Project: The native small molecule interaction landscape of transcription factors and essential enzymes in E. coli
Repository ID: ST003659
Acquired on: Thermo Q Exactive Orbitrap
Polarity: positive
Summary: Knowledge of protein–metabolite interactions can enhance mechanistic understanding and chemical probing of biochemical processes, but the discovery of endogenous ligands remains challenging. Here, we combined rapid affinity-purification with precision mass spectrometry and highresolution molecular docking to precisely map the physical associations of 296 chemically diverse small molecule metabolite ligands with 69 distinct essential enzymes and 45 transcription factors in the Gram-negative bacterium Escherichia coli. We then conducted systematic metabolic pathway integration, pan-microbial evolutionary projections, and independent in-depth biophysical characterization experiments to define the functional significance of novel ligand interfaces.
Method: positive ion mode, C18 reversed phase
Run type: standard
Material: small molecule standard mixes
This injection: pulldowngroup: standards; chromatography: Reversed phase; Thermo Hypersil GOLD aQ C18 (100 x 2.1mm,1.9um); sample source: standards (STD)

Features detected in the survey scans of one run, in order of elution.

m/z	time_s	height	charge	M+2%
765.148	183	1.5e5	-	-
539.069	183	1.4e5	-	-
544.983	183	1.3e5	-	-
443.153	183	1.3e5	-	-
419.134	183	1.3e5	-	-
486.062	183	1.2e5	-	-
537.070	183	1.2e5	-	-
256.100	183	1.0e5	2	-
259.027	183	9.8e4	-	-
569.078	183	9.6e4	-	-
361.037	183	9.2e4	-	-
495.059	183	7.9e4	-	-
580.960	183	7.7e4	-	-
479.113	183	6.2e4	-	-
364.296	183	4.9e4	-	-
511.194	183	3.5e4	-	-
258.019	183	3.1e4	-	-
253.180	184	1.6e5	-	-
382.307	184	1.1e5	1	-
566.428	184	9.6e4	-	-
353.105	184	8.7e4	-	-
235.169	184	8.4e4	-	-
291.897	184	2.9e4	-	-
405.027	185	7.0e4	-	-
491.210	185	3.1e4	-	-
383.188	185	3.0e4	-	-
197.961	185	2.7e4	-	-
380.830	185	2.6e4	-	-
273.167	186	4.6e4	-	-
399.074	186	3.1e4	-	-
232.923	186	2.8e4	-	-
374.823	186	2.8e4	-	-
660.309	186	2.8e4	-	-
188.985	186	2.4e4	-	-
203.882	186	2.3e4	-	-
196.933	186	2.3e4	-	-
242.995	187	2.1e5	-	-
210.969	187	1.6e5	-	-
427.051	187	1.4e5	1	-
356.900	187	1.0e5	-	-
228.980	187	9.5e4	-	-
270.972	187	6.6e4	-	-
429.138	187	5.6e4	-	-
239.000	187	5.5e4	-	-
222.989	187	3.7e4	-	-
240.939	187	3.6e4	-	-
282.920	187	3.5e4	-	-
228.947	187	3.5e4	-	-
231.048	187	3.0e4	-	-
241.987	187	2.7e4	-	-
453.860	187	2.7e4	-	-
250.934	187	2.6e4	-	-
304.006	187	2.5e4	-	-
425.865	187	2.5e4	-	-
234.900	187	2.4e4	-	-
255.032	187	2.2e4	-	-
178.873	187	2.2e4	-	-
258.956	187	1.9e4	-	-
352.154	188	1.7e5	1	-
321.100	188	8.5e4	-	-
351.016	188	7.2e4	-	-
320.091	188	6.6e4	-	-
263.058	188	5.8e4	-	-
251.092	188	5.6e4	-	-
278.080	188	5.4e4	-	-
380.114	188	4.3e4	-	-
426.799	188	3.3e4	-	-
196.883	188	3.3e4	-	-
249.042	188	3.0e4	-	-
285.863	188	2.8e4	-	-
168.925	188	2.7e4	-	-
355.895	188	2.6e4	-	-
181.987	188	2.6e4	-	-
376.887	188	2.5e4	-	-
279.891	188	2.1e4	-	-
180.844	188	2.0e4	-	-
377.806	188	2.0e4	-	-
368.785	189	7.1e4	-	-
413.267	189	4.0e4	-	-
162.091	189	3.9e4	-	-
254.925	189	3.8e4	-	-
226.159	189	3.7e4	-	-
422.841	189	3.7e4	-	-
300.886	189	3.5e4	-	-
212.870	189	3.4e4	-	-
199.022	189	3.2e4	-	-
269.048	189	3.1e4	-	-
442.302	189	2.7e4	-	-
262.894	189	2.6e4	-	-
304.097	189	2.6e4	-	-
197.956	189	2.6e4	-	-
162.969	189	2.5e4	-	-
320.921	189	2.5e4	-	-
309.936	189	2.3e4	-	-
384.847	189	2.3e4	-	-
161.096	189	2.3e4	-	-
366.836	189	2.2e4	-	-
159.946	189	2.2e4	-	-
428.134	190	2.0e5	-	-
286.871	190	1.9e5	-	-
271.181	190	6.8e4	-	-
181.071	190	3.3e4	-	-
231.970	190	3.0e4	-	-
163.061	190	2.9e4	-	-
310.861	190	2.7e4	-	-
267.938	190	2.6e4	-	-
326.874	190	2.6e4	-	-
341.915	190	2.5e4	-	-
312.861	190	2.5e4	-	-
279.946	190	2.4e4	-	-
217.954	190	2.3e4	-	-
496.712	190	2.1e4	-	-
402.175	190	2.1e4	-	-
402.891	190	2.0e4	-	-
294.920	191	2.7e5	-	-
266.981	191	8.4e4	-	-
252.894	191	2.6e4	-	-
192.962	191	2.6e4	-	-
439.881	191	2.6e4	-	-
269.284	191	2.5e4	-	-
386.980	192	8.3e4	-	-
371.007	192	3.7e4	-	-
504.916	192	3.6e4	-	-
200.952	192	3.1e4	-	-
257.046	192	2.6e4	-	-
384.964	192	2.5e4	-	-
378.814	192	2.4e4	-	-
448.170	192	2.1e4	-	-
489.203	194	9.3e4	1	-
521.229	194	6.7e4	1	-
201.139	194	3.4e4	-	-
289.037	194	2.9e4	-	-
275.058	195	2.9e5	-	-
493.234	195	1.8e5	1	-
360.967	195	1.3e5	-	-
266.081	195	1.3e5	-	-
321.046	195	8.1e4	-	-
245.070	195	6.4e4	-	-
243.032	195	6.0e4	-	-
211.094	195	5.6e4	-	-
383.079	195	5.4e4	-	-
203.128	195	4.9e4	-	-
259.047	195	4.8e4	-	-
284.884	195	4.5e4	-	-
263.107	195	3.2e4	-	-
408.825	195	3.0e4	-	-
293.934	195	2.8e4	-	-
225.886	195	2.6e4	-	-
428.985	195	2.5e4	-	-
384.818	195	2.5e4	-	-
280.904	195	2.3e4	-	-
213.886	195	2.2e4	-	-
328.871	196	1.1e5	-	-
245.047	196	5.9e4	-	-
637.122	196	5.1e4	-	-
350.819	196	3.4e4	-	-
315.053	196	3.3e4	-	-
383.198	197	9.0e4	-	-
331.118	197	6.2e4	-	-
299.058	197	4.3e4	-	-
254.943	197	2.3e4	-	-
323.896	197	1.9e4	-	-
665.138	198	2.8e5	1	-
347.113	198	2.3e5	-	-
635.196	198	2.1e5	-	-
491.114	198	1.8e5	-	-
467.156	198	1.7e5	-	-
415.139	198	1.7e5	-	-
685.143	198	1.5e5	-	-
767.058	198	1.5e5	-	-
699.159	198	1.5e5	-	-
630.240	198	1.4e5	-	-
703.110	198	1.4e5	-	-
813.063	198	1.4e5	-	-
651.161	198	1.3e5	-	-
267.102	198	1.2e5	-	-
163.039	198	1.2e5	-	-
287.092	198	1.2e5	-	-
359.021	198	9.0e4	-	-
745.147	198	9.0e4	-	-
361.030	198	8.9e4	-	-
326.084	198	8.6e4	-	-
182.977	198	8.5e4	-	-
329.102	198	8.1e4	-	-
697.166	198	7.0e4	-	-
397.129	198	6.6e4	-	-
371.113	198	6.4e4	-	-
519.080	198	4.6e4	-	-
344.132	198	3.5e4	-	-
294.990	198	3.3e4	-	-
192.175	198	3.0e4	-	-
189.978	198	2.9e4	-	-
162.989	198	2.7e4	-	-
297.902	198	2.2e4	-	-
296.929	198	1.9e4	-	-
223.118	198	1.7e4	-	-
210.973	199	1.6e5	-	-
595.203	199	1.5e5	-	-
163.076	199	9.2e4	-	-
310.915	199	8.8e4	-	-
373.041	199	7.6e4	-	-
708.136	199	6.8e4	-	-
221.154	199	6.0e4	-	-
334.187	199	3.0e4	-	-
309.945	199	2.5e4	-	-
213.113	199	1.9e4	-	-
417.085	200	5.7e4	-	-
387.147	200	2.0e4	-	-
344.228	200	1.9e4	-	-
441.067	201	1.7e5	1	-
481.166	201	9.2e4	1	-
404.174	201	3.2e4	-	-
220.884	201	2.8e4	-	-
235.049	201	2.5e4	-	-
295.922	201	2.3e4	-	-
206.988	201	1.9e4	-	-
271.060	202	2.3e5	-	-
525.902	202	5.2e4	-	-
370.985	202	3.2e4	-	-
276.246	202	2.8e4	-	-
345.607	202	2.3e4	-	-
280.941	202	2.3e4	-	-
313.155	202	1.9e4	-	-
352.133	203	1.3e5	-	-
374.115	203	1.2e5	-	-
171.029	203	3.4e4	-	-
305.246	203	1.8e4	-	-
246.932	203	1.8e4	-	-
448.170	203	1.8e4	-	-
273.042	205	6.5e4	-	-
352.119	205	4.0e4	-	-
293.104	205	3.5e4	-	-
370.782	205	2.4e4	-	-
264.980	205	2.3e4	-	-
330.328	205	1.9e4	-	-
299.879	205	1.8e4	-	-
303.051	206	8.2e4	-	-
469.278	206	7.1e4	-	-
388.996	206	4.9e4	-	-
324.892	206	3.6e4	-	-
245.100	206	3.5e4	-	-
175.076	206	2.0e4	-	-
366.836	206	1.9e4	-	-
326.892	206	1.8e4	-	-
335.022	207	1.7e5	1	-
481.401	207	1.3e5	1	-
436.159	207	1.0e5	-	-
284.962	207	7.9e4	-	-
286.959	207	7.3e4	-	-
512.175	207	6.0e4	-	-
353.033	207	5.6e4	-	-
276.269	207	4.6e4	-	-
306.943	207	2.3e4	-	-
467.876	207	1.7e4	-	-
384.847	207	1.7e4	-	-
314.083	208	2.9e5	1	-
292.101	208	2.0e5	-	-
167.086	208	3.9e4	-	-
274.934	208	3.4e4	-	-
187.005	208	2.3e4	-	-
249.149	208	2.0e4	-	-
478.983	208	1.9e4	-	-
378.988	208	1.8e4	-	-
247.133	209	7.8e4	-	-
345.106	209	4.7e4	-	-
222.000	209	3.0e4	-	-
425.827	209	2.4e4	-	-
246.243	209	2.0e4	-	-
282.113	210	1.1e5	-	-
275.092	210	7.4e4	-	-
221.048	210	4.6e4	-	-
306.990	210	3.3e4	-	-
306.116	210	2.7e4	-	-
207.066	210	2.6e4	-	-
167.073	210	2.1e4	-	-
500.987	210	1.8e4	-	-
392.026	211	8.6e4	1	-
231.138	211	3.2e4	-	-
329.069	211	2.9e4	-	-
471.797	211	2.4e4	-	-
241.016	211	2.1e4	-	-
411.848	211	2.0e4	-	-
283.063	211	2.0e4	-	-
220.051	211	1.8e4	-	-
238.087	212	2.7e5	1	-
155.107	212	2.7e4	-	-
167.143	212	2.5e4	-	-
346.110	212	2.2e4	-	-
197.118	212	2.1e4	-	-
155.070	212	2.0e4	-	-
660.309	212	1.9e4	-	-
275.058	213	2.9e5	-	-
289.074	213	1.6e5	-	-
432.148	213	1.1e5	-	-
287.000	213	7.8e4	-	-
303.086	213	6.8e4	-	-
455.083	213	6.1e4	-	-
225.111	213	5.3e4	-	-
317.034	213	4.7e4	-	-
290.158	213	4.7e4	-	-
215.071	213	4.5e4	-	-
464.957	213	4.5e4	-	-
374.984	213	4.4e4	-	-
392.186	213	4.3e4	-	-
289.016	213	3.6e4	-	-
248.129	213	3.6e4	-	-
492.998	213	3.2e4	-	-
406.952	213	3.1e4	-	-
177.993	213	3.0e4	-	-
185.118	213	2.1e4	-	-
278.839	213	1.8e4	-	-
167.070	213	1.5e4	-	-
454.223	214	9.2e4	1	-
450.942	214	9.1e4	-	-
387.057	214	7.9e4	-	-
161.060	214	7.2e4	-	-
313.074	214	5.2e4	-	-
257.047	214	4.6e4	-	-
313.155	214	3.8e4	-	-
463.187	214	3.4e4	-	-
255.063	214	2.8e4	-	-
393.190	214	2.2e4	-	-
506.978	214	1.7e4	-	-
379.085	214	1.7e4	-	-
378.960	216	1.1e5	-	-
267.121	216	5.8e4	-	-
249.112	216	5.1e4	-	-
460.992	216	2.9e4	-	-
399.348	216	2.1e4	-	-
425.010	216	2.0e4	-	-
415.169	217	1.6e5	1	-
275.040	217	8.4e4	-	-
279.035	217	6.2e4	-	-
486.213	217	5.6e4	-	-
547.317	217	4.3e4	-	-
159.081	217	4.1e4	-	-
276.842	217	3.4e4	-	-
410.995	217	2.5e4	-	-
301.037	217	2.0e4	-	-
183.081	217	2.0e4	-	-
269.284	217	1.9e4	-	-
281.011	218	2.5e5	-	-
545.229	218	1.4e5	1	-
177.091	218	9.4e4	-	-
332.026	218	8.0e4	-	-
254.118	218	7.9e4	-	-
366.098	218	7.4e4	-	-
217.086	218	7.0e4	-	-
295.027	218	5.3e4	-	-
237.021	218	4.8e4	-	-
551.257	218	3.2e4	-	-
236.016	218	1.9e4	-	-
205.087	218	1.6e4	-	-
214.090	219	3.0e5	1	-
316.228	219	1.8e5	1	-
559.245	219	8.3e4	1	-
361.238	219	7.9e4	-	-
508.225	219	7.0e4	-	-
577.256	219	6.4e4	-	-
343.227	219	5.9e4	-	-
314.015	219	5.8e4	-	-
461.163	219	5.4e4	-	-
158.027	219	4.4e4	-	-
383.188	219	2.4e4	-	-
532.209	219	1.8e4	-	-
417.149	220	2.9e4	-	-
510.989	220	2.8e4	-	-
482.996	220	1.8e4	-	-
470.996	220	1.5e4	-	-
387.202	221	2.3e4	-	-
443.000	221	2.3e4	-	-
375.218	221	1.8e4	-	-
213.113	221	1.6e4	-	-
190.010	221	1.5e4	-	-
622.260	222	2.4e4	-	-
214.968	222	1.9e4	-	-
467.876	222	1.8e4	-	-
448.170	222	1.7e4	-	-
421.249	223	1.4e5	-	-
335.095	223	1.0e5	-	-
310.202	223	5.5e4	-	-
217.159	223	3.9e4	-	-
206.988	223	1.8e4	-	-
213.149	223	1.8e4	-	-
252.244	224	1.3e5	-	-
338.197	224	1.2e5	1	-
243.160	224	2.0e4	-	-
528.980	224	1.8e4	-	-
461.090	226	2.8e5	-	-
288.993	226	1.7e5	-	-
426.942	226	1.1e5	-	-
348.218	226	9.8e4	-	-
295.027	226	9.4e4	-	-
265.039	226	7.3e4	-	-
343.085	226	6.5e4	-	-
272.144	226	6.4e4	-	-
213.007	226	5.4e4	-	-
210.925	226	5.2e4	-	-
218.958	226	4.9e4	-	-
235.097	226	4.0e4	-	-
